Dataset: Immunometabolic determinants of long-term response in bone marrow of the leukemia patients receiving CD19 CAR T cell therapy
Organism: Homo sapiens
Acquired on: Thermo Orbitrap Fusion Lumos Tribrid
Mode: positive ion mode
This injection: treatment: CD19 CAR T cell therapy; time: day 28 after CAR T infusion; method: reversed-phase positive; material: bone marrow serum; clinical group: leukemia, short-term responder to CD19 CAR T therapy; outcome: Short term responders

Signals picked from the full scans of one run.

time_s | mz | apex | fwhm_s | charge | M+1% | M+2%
665 | 717.482 | 1.3e6 | 3 | - | - | -
665 | 257.248 | 1.3e6 | 4 | - | - | -
665 | 523.383 | 1.3e6 | 3 | - | - | -
665 | 740.031 | 8.8e5 | 3 | - | - | -
665 | 597.889 | 8.0e5 | 4 | - | - | -
665 | 158.972 | 7.1e5 | 3 | - | - | -
666 | 480.250 | 5.9e6 | 3 | - | - | -
666 | 690.021 | 4.7e6 | 3 | 2 | 114 | -
666 | 239.237 | 4.6e6 | 5 | - | - | -
666 | 190.001 | 4.3e6 | 5 | - | - | -
666 | 429.229 | 4.1e6 | 3 | - | - | -
666 | 786.600 | 4.0e6 | 90 | - | - | -
666 | 504.265 | 3.9e6 | 3 | 1 | 38 | -
666 | 380.257 | 3.8e6 | 3 | 2 | 67 | -
666 | 756.553 | 3.3e6 | 63 | 1 | 42 | -
666 | 174.957 | 3.2e6 | 3 | - | - | -
666 | 503.267 | 3.1e6 | 2 | - | - | -
666 | 479.251 | 2.8e6 | 3 | - | - | -
666 | 358.244 | 2.8e6 | 3 | - | - | -
666 | 255.645 | 2.2e6 | 5 | 2 | 47 | -
666 | 809.587 | 2.0e6 | 7 | - | - | -
666 | 191.996 | 1.8e6 | 6 | - | - | -
666 | 456.287 | 1.8e6 | 4 | 2 | 75 | -
666 | 176.953 | 1.8e6 | 2 | - | - | -
666 | 750.022 | 1.8e6 | 3 | 2 | 122 | -
666 | 595.350 | 1.6e6 | 2 | - | - | -
666 | 237.129 | 1.5e6 | 3 | - | - | -
666 | 730.539 | 1.4e6 | 17 | - | - | -
666 | 406.213 | 1.4e6 | 2 | - | - | -
666 | 545.291 | 1.3e6 | 4 | 1 | 44 | -
666 | 396.218 | 1.3e6 | 3 | - | - | -
666 | 244.138 | 1.2e6 | 4 | - | - | -
666 | 545.382 | 1.2e6 | 3 | 2 | 68 | -
666 | 749.517 | 1.2e6 | 6 | - | - | -
666 | 584.379 | 1.2e6 | 9 | 2 | 112 | -
666 | 574.394 | 1.1e6 | 9 | - | - | -
666 | 833.543 | 1.1e6 | 2 | - | - | -
666 | 763.527 | 9.9e5 | 22 | - | - | -
666 | 224.123 | 9.6e5 | 4 | - | - | -
666 | 403.357 | 9.6e5 | 5 | - | - | -
666 | 442.271 | 9.2e5 | 3 | - | - | -
666 | 284.911 | 9.2e5 | 6 | - | - | -
666 | 195.978 | 7.9e5 | 3 | - | - | -
667 | 282.279 | 4.6e6 | 3 | - | - | -
667 | 178.290 | 3.3e6 | 7 | - | - | -
667 | 285.909 | 1.4e6 | 8 | - | - | -
667 | 570.333 | 1.3e6 | 3 | - | - | -
667 | 457.350 | 1.3e6 | 3 | - | - | -
667 | 762.530 | 1.3e6 | 13 | - | - | -
667 | 480.426 | 1.2e6 | 6 | - | - | -
667 | 461.361 | 1.2e6 | 11 | - | - | -
667 | 501.395 | 9.7e5 | 13 | - | - | -
667 | 425.178 | 9.0e5 | 8 | - | - | -
667 | 463.340 | 8.1e5 | 3 | - | - | -
667 | 455.787 | 7.2e5 | 3 | - | - | -
667 | 112.520 | 1.5e6 | 5 | - | - | -
668 | 535.397 | 2.9e6 | 3 | 1 | 43 | -
668 | 496.421 | 2.4e6 | 6 | - | - | -
668 | 540.447 | 2.2e6 | 6 | - | - | -
668 | 541.386 | 9.1e5 | 11 | - | - | -
668 | 821.072 | 9.1e5 | 7 | - | - | -
668 | 832.975 | 1.4e6 | 4 | - | - | -
668 | 716.100 | 1.1e6 | 4 | - | - | -
668 | 736.313 | 1.1e6 | 5 | - | - | -
668 | 727.909 | 1.1e6 | 6 | - | - | -
669 | 811.559 | 1.7e6 | 5 | - | - | -
669 | 698.488 | 1.2e6 | 4 | - | - | -
669 | 707.296 | 1.2e6 | 4 | - | - | -
669 | 354.337 | 1.1e6 | 4 | - | - | -
669 | 759.031 | 1.0e6 | 5 | - | - | -
669 | 484.436 | 1.0e6 | 10 | - | - | -
669 | 793.556 | 9.4e5 | 8 | - | - | -
669 | 123.117 | 9.3e5 | 42 | - | - | -
669 | 719.103 | 7.9e5 | 2 | - | - | -
669 | 718.703 | 7.5e5 | 6 | - | - | -
669 | 250.144 | 7.2e5 | 8 | - | - | -
669 | 452.395 | 2.5e6 | 6 | 1 | 37 | -
669 | 765.733 | 1.6e6 | 5 | - | - | -
669 | 803.757 | 1.6e6 | 4 | - | - | -
669 | 786.147 | 1.4e6 | 7 | - | - | -
669 | 765.532 | 1.3e6 | 7 | - | - | -
669 | 745.119 | 1.2e6 | 3 | - | - | -
669 | 786.544 | 1.1e6 | 3 | - | - | -
669 | 775.533 | 1.0e6 | 5 | - | - | -
669 | 747.776 | 9.4e5 | 4 | - | - | -
669 | 861.993 | 8.0e5 | 4 | - | - | -
669 | 167.107 | 7.0e5 | 9 | - | - | -
669 | 792.049 | 7.0e5 | 5 | - | - | -
670 | 733.513 | 1.6e6 | 3 | - | - | -
670 | 372.252 | 1.2e6 | 4 | - | - | -
670 | 745.519 | 9.9e5 | 15 | 2 | 87 | -
670 | 868.603 | 8.3e5 | 2 | - | - | -
670 | 745.319 | 7.6e5 | 3 | - | - | -
671 | 227.627 | 3.6e6 | 3 | - | - | -
671 | 582.207 | 3.2e6 | 3 | - | - | -
671 | 228.126 | 2.9e6 | 2 | 2 | 43 | -
671 | 223.064 | 2.3e6 | 3 | - | - | -
671 | 372.752 | 2.0e6 | 4 | 2 | 54 | -
671 | 248.059 | 1.6e6 | 3 | - | - | -
671 | 408.369 | 1.6e6 | 6 | - | - | -
